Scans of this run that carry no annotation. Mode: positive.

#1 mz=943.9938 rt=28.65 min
Ion m/z	Abund
943.9927	100.0
595.2629	52.5
869.5800	49.2
873.2016	44.2
146.9755	40.8
762.7103	38.3
831.8206	36.7
268.1678	35.0
803.8777	35.0
463.2615	33.3

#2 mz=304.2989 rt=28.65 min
Ion m/z	Abund
304.3010	100.0
136.9312	73.3
139.0663	50.9
194.8974	50.0
163.0472	45.7
289.1217	45.7
211.8600	44.0
161.0349	43.1
181.0658	42.2
213.1470	42.2

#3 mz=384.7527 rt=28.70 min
Ion m/z	Abund
311.1849	100.0
293.1801	75.5
323.9317	63.2
302.9080	56.6
297.9107	55.7
299.9012	55.7
318.2451	51.9
331.2132	50.9
296.2006	49.0
292.8938	48.1

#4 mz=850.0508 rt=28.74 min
Ion m/z	Abund
807.9957	100.0
850.0413	60.0
721.7159	34.9
809.0231	30.8
131.0901	26.1
808.1363	25.6
769.9096	25.1
716.7086	24.1
810.1417	22.6
809.0073	21.5

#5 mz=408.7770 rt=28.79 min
Ion m/z	Abund
293.1876	100.0
331.2248	70.5
295.1945	69.6
311.1906	55.7
334.2337	53.9
336.9694	53.9
122.0297	51.3
341.7607	51.3
163.0245	50.4
359.8783	47.8

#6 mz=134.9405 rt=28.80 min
Ion m/z	Abund
124.9798	100.0
116.9308	40.6
133.0762	36.6

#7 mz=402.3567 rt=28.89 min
Ion m/z	Abund
402.3543	100.0
283.2624	82.8
339.2339	33.9
189.0378	31.7
266.8508	31.7
338.9030	31.2
394.7627	29.0
382.1282	28.0
399.3470	26.9
322.2234	26.3

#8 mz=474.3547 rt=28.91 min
Ion m/z	Abund
474.3546	100.0
403.8819	31.0
397.8583	26.9
399.8519	26.4
133.1037	24.9
199.1400	23.9
421.8768	23.9
422.2975	23.9
424.8963	23.4
124.9998	22.3

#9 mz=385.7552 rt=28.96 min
Ion m/z	Abund
329.2070	100.0
367.8893	67.8
372.2653	62.2
365.2129	58.9
369.8752	58.9
247.0950	57.8
250.9419	56.7
327.1321	54.4
346.8968	53.3
289.9280	52.2

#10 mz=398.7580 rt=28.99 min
Ion m/z	Abund
283.2647	100.0
340.2189	70.4
296.1905	51.9
319.1952	50.9
359.8971	50.9
256.9305	50.0
327.1428	50.0
375.3986	50.0
315.0960	49.1
131.9408	46.3

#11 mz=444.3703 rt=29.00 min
Ion m/z	Abund
444.3680	100.0
348.8289	33.3
391.2937	31.6
408.2573	30.4
359.0036	29.2
319.1149	28.1
397.2318	28.1
321.2069	27.5
394.8417	26.9
332.8826	26.3

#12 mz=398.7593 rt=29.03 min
Ion m/z	Abund
283.2637	100.0
163.0142	68.5
346.9372	58.3
357.2837	55.6
340.2108	54.6
294.2054	53.7
379.2454	53.7
354.8710	51.9
337.2085	50.9
342.2126	49.1

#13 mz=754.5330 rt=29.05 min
Ion m/z	Abund
184.0689	100.0
754.5291	88.4
466.5666	59.8
621.1383	45.5
693.2150	45.5
695.4512	45.5
569.4951	42.8
390.0942	42.0
124.9928	41.1
730.3309	41.1

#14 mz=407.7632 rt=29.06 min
Ion m/z	Abund
293.1750	100.0
295.2018	58.0
311.1960	55.6
313.8401	52.4
400.8695	50.8
313.2063	50.0
385.3136	48.4
385.7736	45.2
342.9151	44.4
386.7592	44.4

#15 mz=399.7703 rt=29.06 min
Ion m/z	Abund
339.2214	100.0
283.2577	62.6
318.8621	57.4
371.2791	55.7
183.0706	54.8
338.8876	53.0
397.7663	53.0
390.4673	52.2
124.9839	50.4
162.0253	49.6

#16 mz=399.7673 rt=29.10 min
Ion m/z	Abund
283.2662	100.0
337.2082	69.5
339.2253	56.5
368.6523	50.4
338.2004	49.6
283.3495	48.1
387.0337	47.3
211.0534	46.6
311.1867	46.6
277.8864	43.5

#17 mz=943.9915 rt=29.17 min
Ion m/z	Abund
943.9933	100.0
776.3463	50.9
846.7063	49.1
884.1241	46.5
894.2337	45.6
308.0761	42.1
184.0705	40.4
341.3195	40.4
641.8962	38.6
921.4393	38.6

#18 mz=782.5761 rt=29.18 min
Ion m/z	Abund
184.0685	100.0
599.5012	61.7
643.6254	53.0
597.5018	48.7
161.1435	41.7
185.0835	40.9
723.4326	37.4
366.8372	35.6
569.2827	35.6
623.0240	35.6

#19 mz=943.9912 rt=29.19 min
Ion m/z	Abund
184.0763	100.0
699.2819	93.1
922.0012	88.0
703.4579	84.5
755.5232	84.5
887.1425	75.9
838.6198	74.2
781.5411	72.4
824.1144	69.0
875.8075	69.0

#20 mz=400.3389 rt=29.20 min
Ion m/z	Abund
400.3385	100.0
293.1811	77.3
339.2225	76.7
283.2612	76.1
357.2364	46.5
321.1999	41.5
363.3419	37.1
311.1798	35.2
337.2031	35.2
330.3986	34.6

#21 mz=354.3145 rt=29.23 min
Ion m/z	Abund
184.0692	100.0
331.3244	38.2
95.0864	31.5
264.2940	29.8
220.9302	25.3
194.9142	24.7
321.3922	24.2
345.1249	24.2
164.2122	23.6
265.2615	23.6

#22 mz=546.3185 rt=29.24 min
Ion m/z	Abund
546.3162	100.0
399.2632	59.0
253.1991	23.3
400.2668	23.3
371.2531	20.5
368.8738	19.6
109.1037	19.3
118.0884	19.3
318.2914	19.3
95.0865	18.9

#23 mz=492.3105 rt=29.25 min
Ion m/z	Abund
490.2809	100.0
492.3177	57.0
184.0735	51.5
439.8384	42.9
370.8662	37.4
288.9226	36.8
470.1523	35.6
431.2167	35.0
473.2357	34.4
428.8443	33.7

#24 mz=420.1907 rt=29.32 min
Ion m/z	Abund
363.2427	100.0
420.1869	85.1
345.1501	80.7
263.1313	67.5
364.2591	64.9
357.9037	62.3
363.2674	61.4
402.1798	57.9
344.6739	48.2
417.7083	47.4

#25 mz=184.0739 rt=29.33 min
Ion m/z	Abund
133.9808	100.0
141.0624	42.8
124.9750	36.2
88.9584	35.5
115.9715	35.5
125.9729	34.9
161.9570	34.9
114.9580	34.2
116.9801	34.2
154.0962	34.2

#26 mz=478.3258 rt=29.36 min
Ion m/z	Abund
395.8297	100.0
427.8273	87.9
468.3079	87.9
432.8639	81.8
459.3005	78.8
411.1830	77.3
138.9849	75.8
184.1000	74.2
207.0855	74.2
425.6789	74.2

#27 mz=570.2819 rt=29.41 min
Ion m/z	Abund
385.2681	100.0
104.1074	66.5
317.0615	31.2
93.0691	30.6
169.0970	29.4
439.2712	28.2
283.2454	27.6
568.2458	27.1
109.1001	26.5
175.1070	26.5

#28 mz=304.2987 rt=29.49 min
Ion m/z	Abund
304.3019	100.0
288.1627	53.5
276.9956	51.8
280.1252	50.9
300.1668	49.1
106.0500	48.2
163.1718	46.5
252.1056	45.6
184.8889	44.7
300.9044	44.7

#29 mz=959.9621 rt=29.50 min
Ion m/z	Abund
959.9634	100.0
630.2468	27.5
857.4737	23.7
432.2193	23.2
477.7408	23.2
801.7714	23.2
135.0007	21.7
104.1176	21.3
897.6623	21.3
913.0507	20.3

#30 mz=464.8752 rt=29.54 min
Ion m/z	Abund
184.0739	100.0
133.0990	28.3
400.9019	26.5
295.1133	26.1
317.0011	26.1
162.0230	24.8
394.7426	24.8
451.1105	24.3
462.6882	23.0
399.1718	22.6

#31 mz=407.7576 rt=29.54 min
Ion m/z	Abund
394.7483	100.0
385.7578	73.4
329.1982	71.6
313.1939	66.1
294.1985	55.0
274.0709	52.3
384.8224	52.3
361.0634	50.4
382.0618	49.5
289.2029	47.7

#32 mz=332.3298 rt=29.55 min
Ion m/z	Abund
332.3302	100.0
313.6584	25.5
311.9114	14.7
314.1755	14.2
240.2701	13.7
308.9069	13.7
135.0076	13.2
304.8945	13.0
241.2597	12.8
270.1122	12.3

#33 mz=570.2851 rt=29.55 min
Ion m/z	Abund
385.2726	100.0
526.7907	49.4
469.1740	37.0
120.0935	32.1
329.0374	32.1
173.0267	31.5
568.2992	31.5
119.0802	30.9
470.8208	30.9
158.1263	30.2

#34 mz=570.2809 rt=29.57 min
Ion m/z	Abund
385.2723	100.0
260.0508	72.9
570.2733	67.6
213.1734	59.5
558.1931	54.1
537.9165	52.2
435.8235	48.7
537.4923	48.7
109.0939	45.9
199.0980	45.9

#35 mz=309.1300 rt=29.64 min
Ion m/z	Abund
309.1318	100.0
293.1392	17.3
306.9083	16.8
289.1120	15.7
96.0897	13.5
296.1222	13.5
118.8720	12.7
222.0312	12.7
214.9538	12.5
288.9125	11.7

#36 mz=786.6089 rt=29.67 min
Ion m/z	Abund
184.0707	100.0
605.5367	45.0
678.1068	30.2
605.2897	29.1
104.1237	26.5
351.2584	24.3
149.1533	23.8
761.4267	23.3
784.5682	23.3
93.0730	22.8

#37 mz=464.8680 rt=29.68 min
Ion m/z	Abund
184.0776	100.0
240.1369	45.5
93.0768	44.0
311.1938	44.0
318.1851	44.0
313.2809	41.0
328.6696	39.6
167.0889	38.8
300.0496	38.8
127.0400	38.1

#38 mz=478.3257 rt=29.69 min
Ion m/z	Abund
478.3249	100.0
412.7208	22.3
438.7050	21.9
426.3240	20.9
362.9706	18.7
394.6918	18.7
413.4933	18.7
431.6615	18.7
430.1673	18.3
475.1368	18.3

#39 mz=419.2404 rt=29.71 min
Ion m/z	Abund
419.2440	100.0
329.6509	55.6
260.0861	50.4
416.3894	49.6
371.2586	48.1
297.2780	44.4
102.0965	40.6
104.1034	39.8
244.8932	37.6
390.1462	36.8

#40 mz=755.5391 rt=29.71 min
Ion m/z	Abund
184.0717	100.0
146.9803	50.9
752.5444	22.8
755.5344	18.2
185.0801	17.6
419.2467	16.5
571.4630	16.2
161.1158	15.9
752.0294	14.2
124.9990	13.9

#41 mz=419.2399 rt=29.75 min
Ion m/z	Abund
419.2361	100.0
141.0201	23.7
184.0731	22.2
300.0804	21.4
330.8901	20.6
375.2520	20.2
309.2778	19.8
409.1978	19.8
343.1771	19.5
266.8734	18.3

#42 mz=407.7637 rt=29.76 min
Ion m/z	Abund
329.2051	100.0
394.7621	89.8
313.2007	77.3
351.8695	67.0
90.9349	62.5
331.1931	60.2
357.0807	60.2
386.2672	60.2
195.1169	59.1
293.1796	59.1

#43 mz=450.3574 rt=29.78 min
Ion m/z	Abund
450.3528	100.0
389.2672	31.4
448.2476	30.9
391.8720	28.9
305.1444	27.9
339.1701	27.0
418.3348	26.5
271.2244	26.0
123.1128	25.5
267.1887	25.5

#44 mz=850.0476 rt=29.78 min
Ion m/z	Abund
807.9995	100.0
850.0386	93.9
719.3788	45.7
804.8763	44.0
504.3477	43.1
646.3118	43.1
792.7316	38.8
592.6317	37.9
592.9900	37.9
755.7468	37.9

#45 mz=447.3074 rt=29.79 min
Ion m/z	Abund
405.2029	100.0
321.1249	59.5
394.9918	50.9
334.9973	49.1
419.1812	48.3
314.1824	46.6
400.2758	45.7
413.2382	44.8
408.2371	44.0
420.1670	44.0

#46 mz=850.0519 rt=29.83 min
Ion m/z	Abund
807.9945	100.0
185.0944	41.1
698.6824	34.0
222.0015	31.2
252.8195	30.5
419.2343	30.5
675.9750	29.1
772.8322	29.1
649.5007	28.4
599.5597	27.7

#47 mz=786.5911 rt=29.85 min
Ion m/z	Abund
184.0730	100.0
783.5946	56.7
637.7768	48.3
267.2797	44.2
108.9776	43.3
125.0042	43.3
727.6479	41.7
104.1033	40.8
149.1338	37.5
701.4023	37.5

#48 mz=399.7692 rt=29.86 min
Ion m/z	Abund
339.2158	100.0
386.7716	82.9
296.9198	59.8
397.2318	54.7
267.1107	53.9
236.9061	52.1
163.0153	49.6
149.0585	48.7
296.2007	47.9
125.0108	47.0

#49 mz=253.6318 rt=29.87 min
Ion m/z	Abund
167.0440	100.0
157.9113	91.7
221.9275	87.5
244.9896	84.7
183.9330	81.9
140.0255	77.8
157.9963	73.6
216.9789	73.6
187.0854	69.4
202.0181	69.4

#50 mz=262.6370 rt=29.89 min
Ion m/z	Abund
112.9911	100.0
184.0721	76.6
180.9592	75.0
198.9607	62.1
51.0490	58.9
167.0504	53.2
240.1137	49.2
118.9188	47.6
47.9051	45.2
139.0390	45.2

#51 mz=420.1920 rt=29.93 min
Ion m/z	Abund
387.1591	100.0
420.1979	58.7
271.7686	50.8
402.1838	50.8
204.1690	47.6
377.1704	44.4
272.1457	43.7
368.6754	43.7
400.7671	42.8
156.0851	41.3

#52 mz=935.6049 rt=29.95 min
Ion m/z	Abund
935.6169	100.0
468.3116	75.9
703.8063	48.9
104.1040	33.3
487.9258	32.6
674.4045	31.2
450.3024	30.5
470.2991	29.8
469.3115	27.0
409.2788	26.2

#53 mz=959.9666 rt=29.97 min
Ion m/z	Abund
490.2897	100.0
959.9785	62.1
805.4579	43.5
104.1237	37.9
586.7122	35.2
104.1027	34.5
431.2566	33.1
219.1576	31.7
302.9636	31.7
918.2855	30.3

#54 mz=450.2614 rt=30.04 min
Ion m/z	Abund
172.9510	100.0
426.1271	51.2
418.8154	48.0
432.8647	47.2
443.9811	44.1
447.2762	43.3
379.6952	42.5
354.8865	41.7
396.1826	41.7
217.1958	40.9

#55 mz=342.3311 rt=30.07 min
Ion m/z	Abund
283.2591	100.0
342.3351	80.2
313.0982	42.7
286.1411	41.2
337.9449	40.5
306.1216	38.2
280.3018	36.6
273.1603	35.9
276.9627	34.4
224.9057	33.6

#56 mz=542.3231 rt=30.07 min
Ion m/z	Abund
507.4982	100.0
498.4916	65.6
480.4857	64.4
184.0737	54.2
361.2625	49.0
448.2188	36.3
418.1606	35.0
516.5093	35.0
285.2371	33.8
489.9908	33.8

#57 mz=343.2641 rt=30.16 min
Ion m/z	Abund
302.1058	100.0
341.2571	89.9
282.0152	82.6
306.9011	76.8
147.0720	75.4
304.3496	71.0
189.1745	66.6
216.0045	66.6
201.1541	63.7
325.2500	62.3

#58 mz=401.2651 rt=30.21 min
Ion m/z	Abund
339.2198	100.0
337.1989	63.4
212.0624	52.7
357.2592	50.0
349.8764	49.1
125.0907	48.2
393.2346	48.2
216.9814	46.4
371.2677	44.6
211.2091	42.9

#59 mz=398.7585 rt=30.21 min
Ion m/z	Abund
339.2135	100.0
295.2008	60.8
387.2744	55.0
355.0729	50.8
176.0052	49.2
376.7591	49.2
281.9580	46.7
369.8744	45.8
298.3190	44.2
163.0170	43.3

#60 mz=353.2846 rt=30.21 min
Ion m/z	Abund
184.0686	100.0
264.2688	56.9
226.8926	47.7
308.9174	42.3
341.1647	42.3
84.0961	39.2
124.9973	38.5
258.8844	38.5
300.1627	38.5
91.0562	37.7

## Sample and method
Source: Mus musculus
Mass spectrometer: maXis
Sample: material: brain
Project: Autism MIA mouse model 20140808
MassIVE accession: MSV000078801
